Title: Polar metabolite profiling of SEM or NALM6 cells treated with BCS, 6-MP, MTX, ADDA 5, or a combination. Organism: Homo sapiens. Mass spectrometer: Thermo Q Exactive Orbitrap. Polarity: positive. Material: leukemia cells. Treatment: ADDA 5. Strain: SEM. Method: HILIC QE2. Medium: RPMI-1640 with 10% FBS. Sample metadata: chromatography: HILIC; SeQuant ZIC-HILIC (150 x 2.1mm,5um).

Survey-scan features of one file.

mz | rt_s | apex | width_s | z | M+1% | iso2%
459.067 | 136 | 4.3e6 | 10 | 1 | 27 | -
212.164 | 137 | 2.5e6 | 9 | 1 | 14 | -
249.134 | 137 | 2.2e6 | 10 | - | - | -
167.081 | 142 | 2.0e7 | 7 | - | - | -
124.063 | 142 | 3.2e6 | 6 | - | - | -
238.082 | 143 | 2.0e7 | 7 | 1 | 9 | -
192.159 | 143 | 8.4e6 | 6 | 1 | 8 | -
325.102 | 143 | 7.9e6 | 7 | 1 | 12 | -
239.148 | 143 | 6.2e6 | 6 | 1 | 10 | -
103.087 | 143 | 5.6e6 | 27 | 1 | 3 | -
432.085 | 143 | 4.2e6 | 7 | 1 | 20 | -
460.081 | 143 | 3.4e6 | 7 | 1 | 22 | -
789.617 | 143 | 3.3e6 | 16 | - | - | -
336.064 | 143 | 3.1e6 | 4 | - | - | -
279.097 | 143 | 2.2e6 | 6 | 1 | 16 | -
338.098 | 143 | 1.9e6 | 6 | - | - | -
239.066 | 149 | 2.3e8 | 7 | 1 | 11 | 1
149.071 | 149 | 3.2e7 | 7 | 1 | 10 | -
195.076 | 149 | 2.8e7 | 10 | - | - | -
121.076 | 149 | 1.4e7 | 6 | 1 | 9 | -
137.071 | 149 | 7.8e6 | 12 | 1 | 8 | -
133.076 | 149 | 7.2e6 | 10 | 1 | 8 | -
355.113 | 149 | 5.8e6 | 7 | 1 | 18 | -
470.068 | 149 | 4.8e6 | 9 | - | - | -
177.066 | 149 | 4.5e6 | 9 | - | - | -
212.095 | 149 | 4.1e6 | 6 | 1 | 15 | -
118.086 | 149 | 4.1e6 | 7 | - | - | -
195.123 | 149 | 3.9e6 | 7 | - | - | -
762.590 | 149 | 3.0e6 | 6 | - | - | -
190.097 | 149 | 2.6e6 | 9 | - | - | -
120.068 | 149 | 2.4e6 | 7 | - | - | -
114.091 | 149 | 2.4e6 | 7 | - | - | -
746.604 | 149 | 2.2e6 | 6 | - | - | -
154.097 | 149 | 2.0e6 | 6 | - | - | -
413.125 | 149 | 1.9e6 | 6 | - | - | -
167.081 | 151 | 1.6e8 | 7 | 1 | 9 | -
85.076 | 151 | 9.1e6 | 6 | - | - | -
136.063 | 151 | 3.5e6 | 7 | 1 | 7 | -
377.095 | 151 | 1.8e6 | 6 | - | - | -
169.097 | 152 | 9.9e6 | 7 | 1 | 10 | -
125.090 | 155 | 1.8e7 | 13 | - | - | -
101.071 | 155 | 1.2e7 | 7 | - | - | -
83.060 | 155 | 5.5e6 | 6 | - | - | -
81.045 | 155 | 5.3e6 | 6 | - | - | -
128.118 | 155 | 3.2e6 | 9 | - | - | -
98.071 | 158 | 4.9e7 | 9 | - | - | -
85.076 | 158 | 4.3e7 | 9 | - | - | -
323.087 | 158 | 3.7e6 | 18 | 1 | 16 | -
782.567 | 158 | 2.3e6 | 6 | - | - | -
99.079 | 158 | 2.0e6 | 19 | - | - | -
100.063 | 160 | 2.7e6 | 24 | - | - | -
139.074 | 160 | 1.7e6 | 24 | 1 | 8 | -
124.092 | 161 | 1.9e6 | 31 | - | - | -
98.071 | 164 | 4.5e7 | 6 | - | - | -
85.076 | 164 | 3.9e7 | 4 | 1 | 4 | -
101.071 | 164 | 1.3e7 | 6 | - | - | -
140.082 | 164 | 7.7e6 | 22 | - | - | -
366.075 | 164 | 4.6e6 | 18 | 1 | 17 | 3
81.045 | 164 | 4.4e6 | 7 | - | - | -
87.092 | 164 | 3.9e6 | 13 | - | - | -
142.097 | 164 | 3.6e6 | 6 | - | - | -
110.071 | 164 | 3.5e6 | 4 | - | - | -
103.087 | 164 | 2.9e6 | 7 | - | - | -
97.076 | 164 | 2.3e6 | 6 | - | - | -
128.118 | 164 | 2.2e6 | 7 | - | - | -
251.102 | 164 | 2.0e6 | 16 | 1 | 10 | -
111.066 | 164 | 1.8e6 | 15 | - | - | -
101.035 | 164 | 1.8e6 | 24 | - | - | -
76.039 | 164 | 1.7e6 | 24 | - | - | -
98.071 | 171 | 2.7e7 | 9 | - | - | -
81.045 | 173 | 4.1e6 | 12 | - | - | -
139.074 | 173 | 1.8e6 | 7 | - | - | -
155.081 | 174 | 5.9e6 | 7 | - | - | -
166.097 | 174 | 5.3e6 | 6 | - | - | -
79.021 | 177 | 2.3e7 | 16 | - | - | -
102.055 | 177 | 2.1e6 | 12 | - | - | -
201.087 | 179 | 3.2e6 | 7 | 1 | 8 | -
166.097 | 180 | 1.8e7 | 16 | 1 | 8 | -
155.081 | 180 | 1.2e7 | 9 | 1 | 8 | -
167.081 | 180 | 1.2e7 | 15 | - | - | -
183.076 | 180 | 6.5e6 | 7 | 1 | 9 | -
83.060 | 180 | 6.5e6 | 16 | 1 | 6 | -
137.071 | 180 | 4.0e6 | 10 | 1 | 11 | -
256.092 | 180 | 3.0e6 | 13 | 1 | 12 | -
123.055 | 180 | 3.0e6 | 13 | - | - | -
212.055 | 180 | 2.2e6 | 15 | - | - | -
124.087 | 183 | 2.4e8 | 9 | - | - | -
98.071 | 185 | 5.1e7 | 13 | 1 | 4 | -
85.076 | 185 | 3.7e7 | 6 | 1 | 5 | -
101.071 | 185 | 1.5e7 | 4 | - | - | -
122.071 | 185 | 7.3e6 | 21 | - | - | -
149.082 | 185 | 5.0e6 | 13 | 1 | 9 | -
81.045 | 185 | 4.9e6 | 7 | - | - | -
99.055 | 185 | 3.1e6 | 16 | 1 | 4 | -
87.092 | 185 | 2.6e6 | 10 | - | - | -
153.077 | 185 | 2.6e6 | 10 | 1 | 8 | -
97.076 | 185 | 2.5e6 | 7 | - | - | -
290.086 | 185 | 2.2e6 | 15 | 1 | 10 | -
111.066 | 185 | 2.0e6 | 13 | - | - | -
101.035 | 185 | 1.9e6 | 16 | - | - | -
76.039 | 185 | 1.8e6 | 10 | - | - | -
100.063 | 186 | 2.6e6 | 13 | - | - | -
85.040 | 186 | 2.3e6 | 21 | - | - | -
313.102 | 195 | 4.4e6 | 19 | - | - | -
192.087 | 195 | 2.5e6 | 12 | 1 | 8 | -
98.071 | 197 | 3.5e7 | 13 | - | - | -
122.071 | 200 | 7.1e6 | 27 | - | - | -
136.087 | 200 | 2.5e6 | 47 | 1 | 8 | -
192.124 | 200 | 1.9e6 | 9 | - | - | -
79.021 | 201 | 1.7e7 | 22 | - | - | -
110.071 | 201 | 3.3e6 | 26 | - | - | -
76.039 | 201 | 1.9e6 | 10 | - | - | -
98.071 | 203 | 4.6e7 | 10 | - | - | -
760.583 | 203 | 5.5e6 | 6 | 1 | 44 | 13
788.614 | 203 | 2.5e6 | 6 | 1 | 53 | -
786.599 | 203 | 2.5e6 | 6 | 1 | 51 | -
340.113 | 203 | 2.4e6 | 13 | 1 | 16 | -
103.087 | 203 | 2.2e6 | 13 | - | - | -
127.039 | 203 | 2.0e6 | 6 | - | - | -
118.086 | 203 | 1.9e6 | 7 | - | - | -
124.082 | 203 | 1.8e6 | 22 | - | - | -
124.087 | 207 | 2.5e8 | 37 | 1 | 7 | -
85.076 | 207 | 3.0e7 | 6 | - | - | -
185.092 | 209 | 4.9e7 | 18 | 1 | 9 | 1
83.060 | 209 | 6.0e6 | 41 | - | - | -
149.071 | 209 | 5.8e6 | 12 | 1 | 10 | -
290.086 | 209 | 4.8e6 | 12 | 1 | 15 | -
477.950 | 209 | 4.2e6 | 34 | 1 | 18 | -
111.066 | 209 | 2.2e6 | 16 | - | - | -
170.081 | 211 | 2.3e6 | 13 | 1 | 11 | -
113.071 | 216 | 4.3e7 | 9 | 1 | 6 | -
95.060 | 216 | 6.6e6 | 12 | 1 | 7 | -
125.090 | 219 | 1.4e7 | 10 | - | - | -
125.082 | 219 | 3.4e6 | 32 | - | - | -
98.071 | 222 | 4.9e7 | 13 | - | - | -
140.082 | 222 | 9.3e6 | 59 | 1 | 7 | -
83.060 | 222 | 7.2e6 | 4 | - | - | -
149.082 | 222 | 5.5e6 | 15 | - | - | -
126.102 | 222 | 5.1e6 | 42 | - | - | -
137.082 | 222 | 4.5e6 | 106 | - | - | -
142.097 | 222 | 3.8e6 | 9 | - | - | -
99.055 | 222 | 3.2e6 | 12 | - | - | -
153.113 | 222 | 3.0e6 | 61 | - | - | -
87.092 | 222 | 2.5e6 | 15 | - | - | -
97.076 | 222 | 2.3e6 | 10 | - | - | -
125.071 | 222 | 2.2e6 | 23 | - | - | -
128.118 | 222 | 2.1e6 | 15 | - | - | -
195.076 | 222 | 1.9e6 | 28 | 1 | 9 | -
138.103 | 222 | 1.9e6 | 107 | - | - | -
85.076 | 223 | 3.6e7 | 6 | 1 | 4 | -
450.933 | 223 | 4.1e6 | 13 | 1 | 16 | 15
110.071 | 223 | 3.4e6 | 15 | - | - | -
83.060 | 229 | 6.4e6 | 6 | - | - | -
124.087 | 230 | 2.5e8 | 19 | 1 | 7 | -
85.076 | 230 | 3.8e7 | 7 | 1 | 5 | -
101.071 | 230 | 1.6e7 | 6 | - | - | -
81.045 | 230 | 6.1e6 | 16 | - | - | -
123.079 | 230 | 3.7e6 | 22 | - | - | -
111.092 | 230 | 2.7e6 | 77 | 1 | 7 | -
153.077 | 230 | 2.6e6 | 38 | - | - | -
115.050 | 230 | 1.8e6 | 6 | - | - | -
232.081 | 239 | 2.7e6 | 19 | 1 | 9 | -
85.076 | 242 | 3.5e7 | 14 | - | - | -
180.087 | 244 | 6.1e6 | 32 | 1 | 8 | -
79.021 | 244 | 3.2e6 | 12 | - | - | -
257.076 | 245 | 6.0e7 | 55 | - | - | -
343.113 | 245 | 8.6e6 | 22 | 1 | 17 | 3
215.102 | 245 | 5.0e6 | 36 | 1 | 9 | -
213.087 | 245 | 3.7e6 | 22 | 1 | 13 | -
172.060 | 245 | 3.1e6 | 22 | - | - | -
85.076 | 246 | 3.3e7 | 12 | - | - | -
122.071 | 246 | 7.0e6 | 17 | - | - | -
111.066 | 246 | 2.2e6 | 20 | - | - | -
124.087 | 248 | 2.6e8 | 14 | 1 | 7 | -
98.071 | 248 | 5.4e7 | 14 | - | - | -
83.060 | 248 | 6.4e6 | 16 | - | - | -
81.045 | 248 | 6.4e6 | 16 | 1 | 5 | -
110.071 | 248 | 3.5e6 | 29 | - | - | -
99.055 | 248 | 3.2e6 | 20 | - | - | -
82.052 | 248 | 1.9e6 | 17 | - | - | -
76.039 | 248 | 1.7e6 | 19 | - | - | -
445.977 | 249 | 6.4e7 | 39 | 1 | 17 | 12
258.080 | 249 | 6.7e6 | 40 | 1 | 10 | -
136.062 | 249 | 5.4e6 | 6 | - | - | -
301.102 | 249 | 2.2e6 | 20 | - | - | -
149.071 | 249 | 2.0e6 | 20 | - | - | -
410.940 | 249 | 2.0e6 | 22 | 1 | 17 | 13
418.960 | 249 | 1.7e6 | 45 | 1 | 17 | -
123.079 | 251 | 5.1e6 | 9 | - | - | -
119.081 | 251 | 2.3e6 | 19 | - | - | -
101.034 | 251 | 1.9e6 | 20 | - | - | -
143.081 | 254 | 5.8e6 | 9 | - | - | -
85.076 | 255 | 3.8e7 | 10 | - | - | -
83.060 | 255 | 6.1e6 | 4 | - | - | -
481.048 | 255 | 2.5e6 | 38 | 1 | 21 | 8
136.062 | 257 | 1.1e7 | 14 | 1 | 6 | -
117.085 | 264 | 1.9e6 | 7 | - | - | -
117.085 | 272 | 4.8e6 | 10 | 1 | 4 | 38
83.060 | 274 | 5.4e6 | 12 | - | - | -
220.118 | 274 | 1.8e6 | 70 | 1 | 11 | -
101.071 | 275 | 1.1e7 | 10 | 1 | 4 | -
85.040 | 275 | 2.1e6 | 13 | - | - | -
101.035 | 275 | 1.8e6 | 12 | - | - | -
124.087 | 277 | 2.4e8 | 16 | 1 | 6 | -
140.082 | 277 | 7.3e6 | 16 | - | - | -
122.071 | 277 | 6.6e6 | 33 | - | - | -
149.082 | 277 | 4.0e6 | 13 | - | - | -
142.097 | 277 | 3.5e6 | 12 | 1 | 7 | -
126.102 | 277 | 3.4e6 | 9 | - | - | -
99.055 | 277 | 2.8e6 | 12 | - | - | -
99.075 | 277 | 2.1e6 | 12 | - | - | -
153.077 | 277 | 2.0e6 | 13 | - | - | -
100.063 | 277 | 1.9e6 | 12 | - | - | -
85.076 | 280 | 3.1e7 | 9 | - | - | -
83.060 | 280 | 6.3e6 | 12 | - | - | -
414.005 | 283 | 7.3e7 | 25 | 1 | 16 | 7
809.977 | 283 | 8.3e6 | 26 | 1 | 35 | 24
289.055 | 283 | 7.8e6 | 17 | 1 | 12 | 2
124.087 | 287 | 2.4e8 | 10 | - | - | -
148.060 | 290 | 3.5e6 | 22 | 1 | 9 | -
124.087 | 294 | 2.3e8 | 36 | 1 | 8 | -
98.071 | 294 | 4.7e7 | 12 | - | - | -
83.060 | 294 | 5.0e6 | 14 | - | - | -
81.045 | 294 | 4.5e6 | 17 | - | - | -
100.063 | 294 | 2.0e6 | 20 | - | - | -
176.113 | 297 | 1.0e7 | 20 | - | - | -
166.086 | 297 | 5.3e6 | 20 | 1 | 8 | -
378.968 | 297 | 2.5e6 | 61 | - | - | -
129.105 | 299 | 1.3e7 | 10 | - | - | -
120.081 | 299 | 6.0e6 | 15 | 1 | 8 | -
284.069 | 303 | 6.9e6 | 105 | - | - | -
99.055 | 303 | 2.2e6 | 7 | 1 | 7 | -
98.071 | 304 | 4.2e7 | 6 | - | - | -
85.076 | 304 | 3.7e7 | 9 | 1 | 4 | -
101.071 | 304 | 1.2e7 | 7 | 1 | 5 | -
129.105 | 304 | 1.1e7 | 7 | - | - | -
140.082 | 304 | 7.3e6 | 25 | - | - | -
241.027 | 304 | 5.9e6 | 78 | 1 | 9 | 4
83.060 | 304 | 5.5e6 | 9 | - | - | -
112.087 | 304 | 4.8e6 | 7 | 1 | 6 | -
142.097 | 304 | 3.8e6 | 7 | 1 | 4 | -
126.103 | 304 | 3.3e6 | 13 | 1 | 7 | -
186.076 | 304 | 2.9e6 | 23 | 1 | 10 | -
101.035 | 304 | 2.2e6 | 6 | - | - | -
119.081 | 304 | 2.1e6 | 6 | - | - | -
111.066 | 304 | 1.8e6 | 19 | - | - | -
76.039 | 304 | 1.8e6 | 6 | - | - | -
148.060 | 306 | 3.9e6 | 17 | - | - | -
98.071 | 310 | 2.2e7 | 7 | - | - | -
85.076 | 316 | 1.9e7 | 6 | - | - | -
173.092 | 316 | 7.2e6 | 7 | 1 | 7 | -
98.071 | 319 | 4.0e7 | 9 | - | - | -
132.102 | 319 | 4.1e6 | 9 | - | - | -
100.063 | 322 | 1.8e6 | 23 | 1 | 6 | -
85.076 | 325 | 2.0e7 | 12 | - | - | -
111.055 | 325 | 1.9e6 | 19 | - | - | -
139.119 | 326 | 5.0e6 | 7 | - | - | -
81.045 | 329 | 4.0e6 | 28 | - | - | -
86.096 | 329 | 3.0e6 | 15 | 1 | 6 | 3
85.076 | 335 | 4.2e6 | 10 | - | - | -
124.083 | 335 | 1.8e6 | 10 | - | - | -
414.005 | 336 | 9.9e7 | 9 | 1 | 18 | 8
98.071 | 336 | 4.3e7 | 23 | 1 | 5 | -
101.071 | 336 | 1.1e7 | 9 | 1 | 4 | -
255.043 | 336 | 6.6e6 | 20 | 1 | 12 | 4
126.102 | 336 | 3.3e6 | 10 | - | - | -
378.968 | 336 | 3.0e6 | 23 | 1 | 14 | 8
142.097 | 336 | 2.8e6 | 9 | - | - | -
97.076 | 336 | 2.2e6 | 10 | 1 | 4 | 86
99.055 | 336 | 2.2e6 | 26 | - | - | -
85.040 | 336 | 1.9e6 | 15 | - | - | -
809.976 | 338 | 1.1e7 | 9 | 1 | 35 | 22
83.060 | 338 | 4.3e6 | 22 | - | - | -
149.082 | 338 | 3.3e6 | 10 | 1 | 11 | -
153.077 | 338 | 1.9e6 | 29 | 1 | 6 | -
87.092 | 341 | 1.8e6 | 13 | - | - | -
370.273 | 347 | 1.7e6 | 6 | 1 | 22 | -
139.119 | 348 | 8.5e6 | 7 | - | - | -
415.097 | 349 | 9.2e6 | 16 | 1 | 17 | 3
86.096 | 352 | 8.0e6 | 6 | - | - | -
85.076 | 355 | 6.6e6 | 4 | - | - | -
438.059 | 355 | 2.3e6 | 17 | 1 | 21 | -
132.102 | 357 | 4.1e7 | 6 | 1 | 7 | -
139.119 | 357 | 2.5e7 | 6 | - | - | -
92.110 | 357 | 1.0e7 | 7 | - | - | -
118.086 | 357 | 8.3e6 | 6 | 1 | 5 | -
192.087 | 357 | 4.4e6 | 6 | - | - | -
263.076 | 357 | 2.8e6 | 6 | 1 | 12 | -
231.097 | 357 | 2.4e6 | 6 | 1 | 9 | -
301.048 | 357 | 2.4e6 | 13 | 1 | 10 | -
168.011 | 357 | 1.8e6 | 6 | 1 | 7 | -
110.071 | 358 | 1.7e6 | 7 | - | - | -
124.087 | 360 | 2.0e8 | 16 | - | - | -
98.071 | 360 | 3.6e7 | 6 | - | - | -
85.076 | 360 | 1.6e7 | 6 | - | - | -
101.071 | 360 | 7.1e6 | 4 | - | - | -
140.082 | 360 | 5.3e6 | 10 | - | - | -
81.045 | 360 | 2.5e6 | 7 | - | - | -
149.082 | 360 | 2.2e6 | 9 | - | - | -
142.097 | 360 | 2.2e6 | 7 | 1 | 7 | -
100.063 | 361 | 1.9e6 | 34 | - | - | -
86.096 | 363 | 1.1e7 | 9 | - | - | -
120.065 | 363 | 7.1e6 | 6 | - | - | -
102.055 | 363 | 5.0e6 | 4 | - | - | -
124.087 | 366 | 1.2e8 | 6 | - | - | -
85.076 | 366 | 5.8e6 | 4 | - | - | -
124.087 | 371 | 1.9e8 | 26 | - | - | -
101.071 | 371 | 7.2e6 | 12 | 1 | 4 | -
102.055 | 373 | 2.2e7 | 6 | - | - | -
132.102 | 373 | 9.1e6 | 7 | - | - | -
205.097 | 373 | 2.8e6 | 12 | - | - | -
216.134 | 373 | 1.8e6 | 12 | - | - | -
156.072 | 374 | 3.0e7 | 6 | - | - | -
120.065 | 374 | 1.9e7 | 10 | - | - | -
150.058 | 374 | 1.4e7 | 6 | 1 | 6 | -
90.055 | 374 | 2.6e6 | 10 | - | - | -
87.092 | 374 | 2.3e6 | 12 | - | - | -
109.063 | 376 | 3.3e6 | 10 | - | - | -
104.053 | 376 | 1.7e6 | 16 | - | - | -
203.103 | 377 | 1.2e7 | 15 | 1 | 9 | 1
138.049 | 377 | 7.8e6 | 16 | - | - | -
85.076 | 377 | 5.8e6 | 6 | - | - | -
188.071 | 377 | 3.9e6 | 16 | 1 | 13 | 14
199.107 | 377 | 2.1e6 | 16 | - | - | -
156.072 | 379 | 2.7e7 | 6 | - | - | -
150.058 | 379 | 1.2e7 | 4 | - | - | -
133.032 | 379 | 4.0e6 | 15 | 1 | 4 | -
192.050 | 379 | 2.2e6 | 15 | - | - | -
98.071 | 383 | 3.8e7 | 9 | - | - | -
101.071 | 383 | 5.9e6 | 6 | - | - | -
122.071 | 383 | 2.6e6 | 7 | - | - | -
142.097 | 383 | 1.7e6 | 6 | - | - | -
150.058 | 386 | 5.5e6 | 6 | - | - | -
159.076 | 388 | 4.4e6 | 6 | 1 | 8 | -
141.066 | 389 | 9.0e6 | 10 | - | - | -
101.071 | 391 | 2.6e6 | 6 | - | - | -
120.066 | 395 | 1.2e7 | 7 | - | - | -
185.092 | 395 | 3.3e6 | 34 | 1 | 9 | -
150.058 | 395 | 2.4e6 | 7 | - | - | -
214.071 | 397 | 2.5e6 | 16 | 1 | 9 | -
102.055 | 398 | 2.2e7 | 16 | 1 | 5 | -
124.087 | 399 | 1.2e8 | 4 | - | - | -
98.071 | 399 | 2.9e7 | 7 | - | - | -
140.082 | 399 | 1.9e6 | 6 | - | - | -
232.081 | 402 | 3.9e6 | 18 | 1 | 8 | 8
418.960 | 404 | 2.3e6 | 37 | - | - | -
124.087 | 414 | 7.7e7 | 9 | - | - | -
98.071 | 414 | 1.7e7 | 6 | - | - | -
250.092 | 416 | 2.2e6 | 34 | - | - | -
102.055 | 417 | 7.1e6 | 12 | - | - | -
118.086 | 422 | 5.6e6 | 13 | 1 | 5 | -
158.154 | 422 | 1.9e6 | 13 | 1 | 10 | -
120.066 | 423 | 3.3e7 | 10 | 1 | 4 | -
222.097 | 423 | 4.2e6 | 13 | 1 | 9 | -
124.100 | 423 | 3.6e6 | 10 | - | - | -
122.084 | 425 | 3.2e6 | 7 | - | - | -
124.087 | 426 | 7.0e7 | 7 | 1 | 7 | -
287.087 | 433 | 7.0e6 | 13 | 1 | 13 | 1
358.124 | 433 | 3.0e6 | 10 | 1 | 15 | -
124.100 | 433 | 3.0e6 | 7 | - | - | -
245.076 | 433 | 2.5e6 | 10 | 1 | 11 | -
230.186 | 433 | 2.1e6 | 7 | 1 | 10 | -
271.092 | 433 | 1.8e6 | 10 | 1 | 10 | -
116.071 | 435 | 1.7e8 | 6 | - | - | -
139.050 | 435 | 8.0e6 | 4 | 1 | 7 | -
122.084 | 438 | 2.9e7 | 9 | - | - | -
257.076 | 438 | 1.8e7 | 13 | 1 | 12 | 1
139.050 | 438 | 1.1e7 | 6 | 1 | 5 | -
387.103 | 438 | 5.3e6 | 13 | 1 | 16 | 3
276.071 | 438 | 4.6e6 | 13 | 1 | 10 | -
127.050 | 438 | 4.1e6 | 10 | 1 | 5 | -
273.071 | 438 | 2.7e6 | 12 | - | - | -
192.050 | 438 | 2.6e6 | 15 | - | - | -
75.076 | 438 | 2.0e6 | 9 | - | - | -
109.040 | 438 | 1.9e6 | 9 | - | - | -
124.100 | 438 | 1.7e6 | 9 | - | - | -
157.061 | 439 | 2.0e7 | 12 | 1 | 6 | -
229.082 | 439 | 5.5e6 | 12 | 1 | 9 | -
303.082 | 439 | 4.1e6 | 12 | 1 | 10 | -
282.083 | 439 | 3.3e6 | 10 | - | - | -
433.108 | 439 | 2.5e6 | 15 | 1 | 21 | -
167.081 | 439 | 2.3e6 | 19 | 1 | 10 | -
124.087 | 441 | 1.2e8 | 6 | - | - | -
116.071 | 444 | 1.5e8 | 9 | 1 | 7 | -
122.084 | 444 | 2.5e7 | 9 | - | - | -
120.065 | 444 | 1.8e7 | 10 | - | - | -
275.087 | 444 | 1.4e7 | 16 | - | - | -
70.065 | 444 | 4.5e6 | 18 | 1 | 6 | -
322.076 | 444 | 2.8e6 | 35 | 1 | 13 | -
306.081 | 444 | 1.8e6 | 12 | - | - | -
378.139 | 445 | 8.0e6 | 10 | 1 | 16 | 4
247.092 | 445 | 5.1e6 | 19 | 1 | 11 | -
145.099 | 448 | 3.6e6 | 6 | - | - | -
124.087 | 451 | 9.2e7 | 4 | 1 | 7 | -
98.071 | 451 | 1.4e7 | 9 | - | - | -
263.076 | 454 | 5.6e7 | 23 | 1 | 12 | 2
245.065 | 454 | 3.0e7 | 23 | 1 | 11 | 1
192.108 | 454 | 2.0e7 | 16 | - | - | -
256.092 | 454 | 1.8e7 | 19 | 1 | 10 | 1
182.081 | 454 | 1.2e7 | 16 | 1 | 9 | -
